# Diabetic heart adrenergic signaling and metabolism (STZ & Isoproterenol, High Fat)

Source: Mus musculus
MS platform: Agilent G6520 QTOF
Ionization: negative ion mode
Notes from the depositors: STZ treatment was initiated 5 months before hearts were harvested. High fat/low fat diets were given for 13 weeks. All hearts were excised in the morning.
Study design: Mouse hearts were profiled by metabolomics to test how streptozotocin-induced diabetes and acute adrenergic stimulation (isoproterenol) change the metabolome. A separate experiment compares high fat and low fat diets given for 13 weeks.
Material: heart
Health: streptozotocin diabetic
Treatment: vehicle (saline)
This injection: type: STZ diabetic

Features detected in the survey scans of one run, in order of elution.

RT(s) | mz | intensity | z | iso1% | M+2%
236 | 363.315 | 2.9e3 | 1 | 34 | -
236 | 828.523 | 1.7e3 | - | - | -
236 | 154.943 | 8.5e2 | - | - | -
237 | 489.330 | 1.8e3 | - | - | -
237 | 182.070 | 9.6e2 | - | - | -
237 | 830.520 | 9.2e2 | - | - | -
237 | 788.512 | 8.4e2 | - | - | -
237 | 762.509 | 8.2e2 | - | - | -
237 | 188.039 | 8.0e2 | - | - | -
238 | 900.555 | 4.0e3 | 1 | 62 | 26
238 | 797.516 | 1.5e3 | - | - | -
238 | 925.473 | 1.1e3 | - | - | -
239 | 341.204 | 3.1e3 | 1 | 37 | -
239 | 892.543 | 1.9e3 | - | - | -
239 | 605.441 | 1.9e3 | 1 | 46 | -
239 | 1138.817 | 1.2e3 | - | - | -
240 | 607.455 | 1.4e3 | - | - | -
240 | 822.529 | 1.3e3 | - | - | -
241 | 101.021 | 2.7e3 | - | - | -
241 | 379.235 | 2.1e3 | - | - | -
241 | 1114.806 | 1.7e3 | - | - | -
241 | 744.469 | 1.7e3 | - | - | -
241 | 219.037 | 1.6e3 | - | - | -
241 | 464.311 | 1.4e3 | - | - | -
241 | 1136.797 | 1.2e3 | - | - | -
242 | 118.073 | 1.7e3 | - | - | -
242 | 258.230 | 1.7e3 | - | - | -
242 | 1130.753 | 1.6e3 | 1 | 81 | -
242 | 804.507 | 1.4e3 | - | - | -
243 | 815.521 | 4.0e3 | - | - | -
243 | 71.012 | 3.0e3 | - | - | -
243 | 777.498 | 2.5e3 | 1 | 66 | -
243 | 585.471 | 2.4e3 | - | - | -
243 | 420.299 | 1.5e3 | - | - | -
243 | 338.191 | 1.3e3 | - | - | -
244 | 321.235 | 3.7e3 | - | - | -
244 | 317.211 | 3.6e3 | - | - | -
244 | 602.467 | 3.4e3 | - | - | -
245 | 821.520 | 1.6e3 | - | - | -
246 | 743.463 | 3.2e3 | - | - | -
246 | 491.300 | 2.0e3 | - | - | -
246 | 219.035 | 1.4e3 | - | - | -
247 | 351.317 | 3.7e3 | - | - | -
247 | 363.215 | 3.4e3 | - | - | -
247 | 592.350 | 1.9e3 | 2 | 82 | -
247 | 107.032 | 1.8e3 | - | - | -
247 | 603.464 | 1.8e3 | - | - | -
247 | 778.518 | 1.6e3 | - | - | -
248 | 819.514 | 2.0e3 | - | - | -
248 | 1037.837 | 1.9e3 | 1 | 80 | -
248 | 597.415 | 1.7e3 | - | - | -
249 | 261.215 | 3.2e3 | - | - | -
249 | 748.505 | 2.0e3 | - | - | -
249 | 316.207 | 1.9e3 | - | - | -
249 | 131.031 | 1.9e3 | - | - | -
249 | 685.380 | 1.7e3 | - | - | -
249 | 347.215 | 1.6e3 | - | - | -
249 | 311.155 | 1.6e3 | - | - | -
250 | 775.525 | 3.4e3 | 1 | 66 | -
250 | 1070.759 | 2.6e3 | 1 | 63 | -
250 | 373.225 | 2.5e3 | - | - | -
250 | 579.426 | 1.6e3 | - | - | -
251 | 1106.755 | 3.6e3 | 1 | 69 | -
251 | 325.302 | 3.2e3 | - | - | -
251 | 768.529 | 1.3e3 | - | - | -
252 | 557.442 | 3.7e3 | 1 | 41 | -
252 | 1082.754 | 2.1e3 | 1 | 74 | -
253 | 237.216 | 2.1e3 | - | - | -
253 | 875.543 | 1.4e3 | - | - | -
253 | 609.363 | 1.3e3 | - | - | -
254 | 784.475 | 3.3e3 | 1 | 53 | -
254 | 1198.196 | 2.6e3 | - | - | -
254 | 1060.770 | 2.1e3 | 1 | 64 | -
254 | 838.517 | 1.2e3 | - | - | -
255 | 433.270 | 1.5e3 | - | - | -
255 | 876.553 | 1.5e3 | - | - | -
255 | 273.178 | 1.4e3 | - | - | -
255 | 573.393 | 1.4e3 | - | - | -
255 | 925.474 | 8.8e2 | - | - | -
255 | 804.517 | 8.7e2 | - | - | -
256 | 218.028 | 2.9e3 | - | - | -
256 | 850.522 | 2.2e3 | 1 | 56 | 52
256 | 394.285 | 1.7e3 | - | - | -
256 | 475.281 | 1.3e3 | - | - | -
256 | 902.559 | 1.1e3 | - | - | -
256 | 822.540 | 8.8e2 | - | - | -
256 | 922.602 | 8.5e2 | - | - | -
257 | 239.122 | 2.4e3 | - | - | -
257 | 467.308 | 2.2e3 | - | - | -
257 | 826.500 | 2.1e3 | - | - | -
257 | 1174.193 | 1.4e3 | - | - | -
257 | 661.381 | 1.3e3 | 1 | 58 | -
257 | 195.133 | 1.2e3 | - | - | -
257 | 872.550 | 8.7e2 | - | - | -
258 | 263.194 | 2.4e3 | - | - | -
258 | 923.476 | 1.3e3 | - | - | -
258 | 346.237 | 1.2e3 | - | - | -
258 | 877.556 | 1.1e3 | - | - | -
259 | 294.208 | 2.1e3 | - | - | -
259 | 176.037 | 1.2e3 | - | - | -
259 | 289.055 | 1.1e3 | - | - | -
260 | 271.109 | 3.4e3 | - | - | -
260 | 205.190 | 2.0e3 | - | - | -
260 | 283.022 | 1.8e3 | - | - | -
260 | 165.020 | 9.0e2 | - | - | -
261 | 556.263 | 2.8e3 | - | - | -
261 | 174.025 | 2.1e3 | - | - | -
261 | 557.273 | 2.0e3 | 1 | 32 | -
261 | 383.269 | 1.3e3 | - | - | -
261 | 1172.179 | 1.1e3 | 1 | 48 | -
261 | 947.614 | 9.9e2 | - | - | -
262 | 345.234 | 3.8e3 | - | - | -
262 | 271.221 | 3.7e3 | - | - | -
262 | 359.109 | 1.1e3 | - | - | -
262 | 203.174 | 9.1e2 | - | - | -
262 | 573.384 | 8.4e2 | - | - | -
262 | 934.539 | 8.1e2 | - | - | -
263 | 479.163 | 1.3e3 | - | - | -
263 | 367.339 | 1.1e3 | - | - | -
263 | 337.304 | 9.7e2 | - | - | -
263 | 422.219 | 8.0e2 | - | - | -
264 | 198.069 | 3.2e3 | - | - | -
264 | 340.321 | 2.9e3 | - | - | -
264 | 156.059 | 2.1e3 | - | - | -
264 | 465.132 | 1.4e3 | - | - | -
264 | 719.467 | 9.5e2 | 1 | 47 | -
264 | 1148.179 | 9.1e2 | 1 | 61 | -
265 | 933.536 | 1.6e3 | - | - | -
265 | 407.147 | 1.5e3 | - | - | -
265 | 332.260 | 1.1e3 | - | - | -
265 | 1159.966 | 1.1e3 | - | - | -
265 | 533.274 | 1.0e3 | - | - | -
266 | 237.179 | 3.3e3 | 1 | 20 | -
266 | 531.263 | 1.8e3 | - | - | -
266 | 224.059 | 1.2e3 | - | - | -
266 | 554.150 | 9.2e2 | - | - | -
266 | 1017.557 | 8.5e2 | - | - | -
266 | 208.067 | 8.0e2 | - | - | -
266 | 117.169 | 7.9e2 | - | - | -
267 | 555.146 | 1.6e3 | - | - | -
267 | 146.077 | 1.1e3 | - | - | -
267 | 289.052 | 9.1e2 | - | - | -
267 | 128.064 | 8.7e2 | - | - | -
268 | 960.605 | 3.3e3 | - | - | -
268 | 1037.052 | 2.3e3 | - | - | -
268 | 190.981 | 1.0e3 | - | - | -
268 | 646.593 | 8.1e2 | 1 | 56 | -
269 | 599.218 | 2.6e3 | - | - | -
269 | 359.215 | 1.5e3 | - | - | -
269 | 601.220 | 8.9e2 | - | - | -
270 | 118.073 | 3.2e3 | - | - | -
270 | 309.201 | 3.2e3 | - | - | -
270 | 271.100 | 1.8e3 | - | - | -
271 | 190.010 | 3.6e3 | - | - | -
271 | 124.003 | 1.5e3 | - | - | -
271 | 311.281 | 1.5e3 | - | - | -
271 | 318.207 | 1.4e3 | - | - | -
271 | 248.965 | 8.2e2 | - | - | -
272 | 93.032 | 2.2e3 | - | - | -
272 | 961.613 | 1.8e3 | - | - | -
272 | 826.510 | 1.0e3 | - | - | -
272 | 343.062 | 1.0e3 | - | - | -
272 | 642.548 | 8.3e2 | - | - | -
272 | 379.348 | 8.2e2 | - | - | -
273 | 89.029 | 4.1e3 | - | - | -
273 | 269.120 | 3.8e3 | 1 | 18 | -
273 | 285.094 | 2.8e3 | - | - | -
273 | 229.137 | 9.0e2 | - | - | -
274 | 306.242 | 1.4e3 | - | - | -
274 | 233.147 | 1.2e3 | - | - | -
274 | 943.581 | 9.0e2 | - | - | -
275 | 203.989 | 9.7e2 | - | - | -
276 | 211.074 | 2.1e3 | - | - | -
276 | 211.164 | 1.6e3 | - | - | -
276 | 283.024 | 1.4e3 | - | - | -
277 | 406.148 | 3.5e3 | - | - | -
277 | 600.220 | 1.6e3 | - | - | -
277 | 409.297 | 1.6e3 | - | - | -
277 | 921.605 | 1.3e3 | - | - | -
278 | 265.173 | 2.5e3 | - | - | -
278 | 479.167 | 1.0e3 | - | - | -
278 | 172.957 | 8.7e2 | - | - | -
278 | 291.186 | 8.1e2 | - | - | -
278 | 146.074 | 7.9e2 | - | - | -
279 | 245.973 | 1.1e3 | - | - | -
279 | 943.591 | 1.1e3 | 1 | 55 | -
279 | 92.925 | 9.5e2 | - | - | -
279 | 168.014 | 9.4e2 | - | - | -
279 | 222.145 | 8.4e2 | - | - | -
280 | 355.244 | 1.1e3 | - | - | -
281 | 221.148 | 4.2e3 | - | - | -
281 | 341.066 | 3.1e3 | - | - | -
281 | 286.093 | 8.6e2 | - | - | -
281 | 635.196 | 8.5e2 | - | - | -
282 | 298.238 | 2.0e3 | - | - | -
282 | 288.073 | 1.9e3 | - | - | -
282 | 379.346 | 9.5e2 | - | - | -
283 | 793.537 | 1.9e3 | 1 | 39 | -
283 | 534.476 | 9.6e2 | - | - | -
283 | 555.332 | 8.1e2 | - | - | -
284 | 353.333 | 3.3e3 | - | - | -
284 | 913.609 | 7.9e2 | - | - | -
285 | 817.518 | 2.9e3 | - | - | -
285 | 310.277 | 9.5e2 | - | - | -
285 | 938.973 | 9.4e2 | - | - | -
286 | 818.517 | 2.8e3 | - | - | -
286 | 189.014 | 9.5e2 | - | - | -
286 | 113.047 | 8.9e2 | - | - | -
286 | 991.932 | 7.9e2 | - | - | -
287 | 288.076 | 2.0e3 | - | - | -
287 | 198.151 | 1.4e3 | - | - | -
288 | 465.137 | 1.1e3 | - | - | -
288 | 168.015 | 1.1e3 | - | - | -
289 | 407.281 | 2.2e3 | - | - | -
289 | 298.239 | 1.8e3 | - | - | -
290 | 147.041 | 3.0e3 | - | - | -
290 | 112.982 | 1.8e3 | - | - | -
290 | 365.224 | 1.3e3 | - | - | -
290 | 127.009 | 8.1e2 | - | - | -
290 | 383.282 | 7.9e2 | - | - | -
291 | 1033.965 | 1.6e3 | 1 | 29 | -
291 | 109.027 | 9.1e2 | - | - | -
291 | 354.337 | 9.1e2 | - | - | -
292 | 153.015 | 4.1e3 | - | - | -
293 | 283.022 | 1.5e3 | - | - | -
293 | 905.499 | 8.2e2 | 1 | 73 | -
294 | 527.303 | 9.1e2 | - | - | -
296 | 190.012 | 3.7e3 | - | - | -
296 | 823.537 | 9.8e2 | - | - | -
297 | 204.079 | 2.2e3 | - | - | -
297 | 479.158 | 9.6e2 | - | - | -
297 | 245.972 | 9.6e2 | - | - | -
298 | 145.997 | 2.8e3 | - | - | -
298 | 195.133 | 2.0e3 | - | - | -
298 | 899.478 | 9.4e2 | - | - | -
299 | 185.149 | 2.0e3 | - | - | -
299 | 264.051 | 1.8e3 | - | - | -
299 | 1051.042 | 1.7e3 | - | - | -
299 | 442.131 | 1.1e3 | - | - | -
299 | 683.576 | 1.0e3 | - | - | -
299 | 226.959 | 9.8e2 | - | - | -
299 | 824.519 | 9.1e2 | - | - | -
299 | 452.127 | 8.8e2 | - | - | -
299 | 642.542 | 8.7e2 | - | - | -
299 | 834.498 | 8.2e2 | - | - | -
300 | 169.002 | 3.7e3 | - | - | -
300 | 269.128 | 1.7e3 | - | - | -
301 | 570.452 | 1.9e3 | 1 | 37 | 49
301 | 241.085 | 1.7e3 | - | - | -
301 | 318.057 | 8.6e2 | - | - | -
301 | 322.054 | 7.9e2 | - | - | -
302 | 283.025 | 1.8e3 | - | - | -
302 | 217.023 | 1.6e3 | - | - | -
302 | 635.194 | 1.3e3 | 1 | 57 | -
302 | 1033.613 | 7.9e2 | - | - | -
303 | 309.172 | 2.1e3 | - | - | -
303 | 150.037 | 1.3e3 | - | - | -
303 | 127.010 | 1.2e3 | - | - | -
303 | 937.986 | 1.2e3 | - | - | -
303 | 457.159 | 1.1e3 | - | - | -
304 | 436.153 | 2.7e3 | - | - | -
304 | 658.558 | 1.0e3 | 1 | 37 | -
304 | 147.992 | 9.6e2 | - | - | -
304 | 229.077 | 8.4e2 | - | - | -
304 | 901.488 | 7.8e2 | - | - | -
305 | 331.255 | 2.1e3 | - | - | -
305 | 269.236 | 1.8e3 | - | - | -
305 | 236.099 | 1.7e3 | - | - | -
305 | 126.016 | 1.4e3 | - | - | -
305 | 170.006 | 1.3e3 | - | - | -
305 | 657.562 | 1.1e3 | - | - | -
305 | 266.050 | 8.7e2 | - | - | -
306 | 237.143 | 3.6e3 | 1 | 16 | -
306 | 98.004 | 2.4e3 | - | - | -
306 | 220.140 | 1.3e3 | - | - | -
306 | 214.059 | 1.1e3 | - | - | -
306 | 168.012 | 8.9e2 | - | - | -
306 | 312.216 | 7.8e2 | - | - | -
307 | 900.474 | 1.4e3 | - | - | -
307 | 381.116 | 1.2e3 | - | - | -
307 | 287.154 | 1.1e3 | - | - | -
308 | 684.581 | 1.4e3 | - | - | -
308 | 823.529 | 1.1e3 | - | - | -
308 | 380.083 | 8.6e2 | - | - | -
309 | 271.220 | 2.4e3 | - | - | -
309 | 269.225 | 1.4e3 | - | - | -
310 | 311.214 | 2.7e3 | - | - | -
310 | 898.471 | 1.9e3 | 1 | 57 | -
310 | 269.123 | 1.3e3 | - | - | -
310 | 805.527 | 1.3e3 | - | - | -
311 | 301.083 | 9.4e2 | - | - | -
311 | 337.227 | 8.1e2 | - | - | -
312 | 271.098 | 1.2e3 | - | - | -
313 | 216.162 | 1.3e3 | - | - | -
313 | 759.498 | 1.1e3 | - | - | -
313 | 1088.651 | 1.1e3 | - | - | -
314 | 473.170 | 1.7e3 | - | - | -
314 | 1121.994 | 9.3e2 | - | - | -
314 | 452.124 | 8.3e2 | - | - | -
316 | 501.262 | 1.1e3 | - | - | -
317 | 455.113 | 1.4e3 | - | - | -
318 | 993.559 | 1.8e3 | 1 | 73 | 54
319 | 97.025 | 1.5e3 | - | - | -
319 | 251.194 | 1.1e3 | - | - | -
319 | 962.621 | 9.8e2 | - | - | -
320 | 832.605 | 1.5e3 | 1 | 60 | -
320 | 241.207 | 1.3e3 | - | - | -
321 | 269.231 | 1.5e3 | - | - | -
321 | 518.131 | 1.4e3 | - | - | -
321 | 183.132 | 1.1e3 | - | - | -
321 | 474.179 | 1.0e3 | - | - | -
321 | 221.064 | 9.8e2 | - | - | -
322 | 169.117 | 1.7e3 | - | - | -
322 | 442.123 | 1.2e3 | - | - | -
322 | 393.363 | 9.9e2 | 1 | 32 | -
323 | 496.148 | 2.4e3 | - | - | -
323 | 180.052 | 1.3e3 | - | - | -
324 | 750.501 | 1.4e3 | - | - | -
325 | 185.113 | 1.6e3 | - | - | -
325 | 368.351 | 1.5e3 | - | - | -
325 | 359.113 | 8.7e2 | - | - | -
326 | 499.274 | 1.1e3 | - | - | -
326 | 620.578 | 9.2e2 | 1 | 59 | -
326 | 301.080 | 8.2e2 | - | - | -
327 | 287.153 | 1.1e3 | - | - | -
327 | 149.042 | 1.0e3 | - | - | -
327 | 271.216 | 8.8e2 | - | - | -
330 | 938.610 | 1.9e3 | - | - | -
330 | 573.142 | 1.2e3 | - | - | -
331 | 436.088 | 1.9e3 | - | - | -
331 | 212.061 | 1.7e3 | - | - | -
331 | 221.070 | 1.4e3 | - | - | -
331 | 164.066 | 9.3e2 | - | - | -
332 | 211.996 | 3.8e3 | - | - | -
332 | 609.174 | 1.4e3 | - | - | -
332 | 479.164 | 9.8e2 | - | - | -
332 | 130.159 | 8.7e2 | - | - | -
333 | 1130.568 | 1.8e3 | - | - | -
333 | 88.121 | 9.1e2 | - | - | -
334 | 315.245 | 3.0e3 | 1 | 17 | -
334 | 211.126 | 2.9e3 | - | - | -
334 | 478.072 | 1.5e3 | 1 | 28 | 42
334 | 309.206 | 1.2e3 | - | - | -
334 | 615.080 | 1.0e3 | - | - | -
334 | 1075.617 | 8.8e2 | - | - | -
335 | 341.000 | 1.4e3 | - | - | -
336 | 543.127 | 2.2e3 | 1 | 33 | -
336 | 536.145 | 1.6e3 | - | - | -
336 | 271.097 | 1.5e3 | - | - | -
336 | 213.138 | 1.4e3 | - | - | -
336 | 407.144 | 1.2e3 | - | - | -
336 | 798.519 | 9.6e2 | - | - | -
336 | 314.234 | 8.5e2 | - | - | -
338 | 211.074 | 1.9e3 | - | - | -
338 | 168.014 | 1.1e3 | - | - | -
338 | 306.040 | 1.0e3 | - | - | -
339 | 696.240 | 1.3e3 | - | - | -
339 | 171.129 | 1.1e3 | - | - | -
339 | 177.037 | 1.1e3 | - | - | -
339 | 1132.570 | 1.0e3 | - | - | -
339 | 937.987 | 8.5e2 | - | - | -
340 | 327.021 | 3.8e3 | - | - | -
340 | 173.113 | 1.3e3 | - | - | -
341 | 108.017 | 3.7e3 | - | - | -
341 | 340.996 | 1.5e3 | - | - | -
341 | 115.060 | 9.4e2 | - | - | -
341 | 544.118 | 8.1e2 | - | - | -
342 | 1110.588 | 1.1e3 | 1 | 55 | -
342 | 222.085 | 7.9e2 | - | - | -
343 | 326.026 | 1.8e3 | - | - | -
343 | 1108.587 | 1.8e3 | - | - | -
343 | 959.952 | 1.4e3 | - | - | -
343 | 581.216 | 1.4e3 | 1 | 34 | -
343 | 287.154 | 1.1e3 | - | - | -
343 | 1131.570 | 1.1e3 | - | - | -
343 | 382.980 | 8.5e2 | - | - | -
344 | 313.229 | 3.4e3 | 1 | 23 | -
344 | 466.143 | 1.9e3 | - | - | -
344 | 797.515 | 1.8e3 | - | - | -
344 | 487.131 | 1.1e3 | - | - | -
345 | 429.361 | 9.8e2 | - | - | -
345 | 748.741 | 8.4e2 | - | - | -
346 | 465.149 | 2.0e3 | - | - | -
346 | 488.124 | 1.8e3 | - | - | -
346 | 573.099 | 1.2e3 | - | - | -
346 | 1109.591 | 1.1e3 | - | - | -
347 | 751.446 | 2.6e3 | - | - | -
347 | 718.225 | 1.6e3 | - | - | -
347 | 271.091 | 1.4e3 | - | - | -
347 | 241.207 | 1.1e3 | - | - | -
347 | 450.159 | 8.1e2 | - | - | -
347 | 601.221 | 7.9e2 | - | - | -
348 | 647.227 | 1.8e3 | - | - | -
348 | 208.064 | 8.9e2 | - | - | -
348 | 306.046 | 8.9e2 | - | - | -
349 | 750.505 | 2.6e3 | - | - | -
349 | 625.246 | 1.6e3 | 1 | 31 | -
349 | 488.237 | 1.4e3 | - | - | -
349 | 213.138 | 1.3e3 | - | - | -
350 | 289.048 | 2.8e3 | - | - | -
